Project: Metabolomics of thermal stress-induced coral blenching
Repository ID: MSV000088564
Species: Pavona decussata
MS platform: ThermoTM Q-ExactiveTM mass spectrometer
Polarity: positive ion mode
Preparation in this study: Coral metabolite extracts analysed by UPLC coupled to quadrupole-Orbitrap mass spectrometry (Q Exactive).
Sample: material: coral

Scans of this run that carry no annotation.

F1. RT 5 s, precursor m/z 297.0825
65.6804 100
74.3839 12
91.0577 16
97.6289 28
118.6276 12
121.4523 13
216.3264 13
224.6110 12
281.0512 23
283.0312 24

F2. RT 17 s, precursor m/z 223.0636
58.0657 12
110.0478 7
121.0646 8
147.9816 19
149.0233 100
165.0545 21
177.0548 40
194.1618 10
207.0319 9
223.0635 59

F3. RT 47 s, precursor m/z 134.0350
68.9827 22
86.9931 51
87.9937 11
88.9906 6
105.0035 100
106.0042 23
107.0011 12
119.0191 40
120.0199 10
123.0140 23

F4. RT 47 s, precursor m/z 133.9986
68.9827 30
86.9931 59
87.9937 13
88.9907 7
105.0035 100
106.0042 22
107.0011 12
119.0191 45
120.0199 11
123.0140 21

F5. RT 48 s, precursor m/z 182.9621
84.0811 4
134.9988 49
135.9996 6
144.9829 5
153.0093 46
154.0101 7
154.9670 5
162.9936 100
163.9945 15
172.9779 20

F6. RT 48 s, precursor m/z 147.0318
68.9826 21
86.9930 48
101.0085 4
105.0034 100
106.0041 6
119.0190 46
123.0138 22
128.0191 4
132.9981 27
137.0294 17

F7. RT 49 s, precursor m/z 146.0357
68.9826 24
86.9930 55
105.0034 100
117.0397 15
119.0190 49
123.0138 22
128.0191 16
132.9981 27
135.0501 11
137.0294 18

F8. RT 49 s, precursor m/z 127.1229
68.9826 35
82.0140 29
84.0812 16
86.9930 64
100.0245 100
105.0034 87
110.0087 19
117.0396 28
118.0349 42
123.0137 18

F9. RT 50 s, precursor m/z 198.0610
84.9600 100
102.9705 25
105.0035 27
120.9809 12
123.0139 9
147.0137 25
165.0244 34
175.0450 29
190.9886 13
193.0556 14

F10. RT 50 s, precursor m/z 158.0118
86.9930 17
105.0034 100
106.0041 28
107.0010 17
117.0397 12
123.0138 37
129.0202 11
130.0166 25
135.0501 11
145.0345 34

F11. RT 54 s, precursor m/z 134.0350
68.9826 24
86.9930 52
87.9936 11
91.0243 5
105.0034 100
106.0041 24
107.0010 11
119.0189 46
120.0198 10
123.0138 22

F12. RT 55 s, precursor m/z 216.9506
84.0811 16
84.9600 100
102.9705 21
120.9809 10
191.9895 54
192.9863 74
201.9739 16
202.9703 32
206.9662 22
216.9505 63
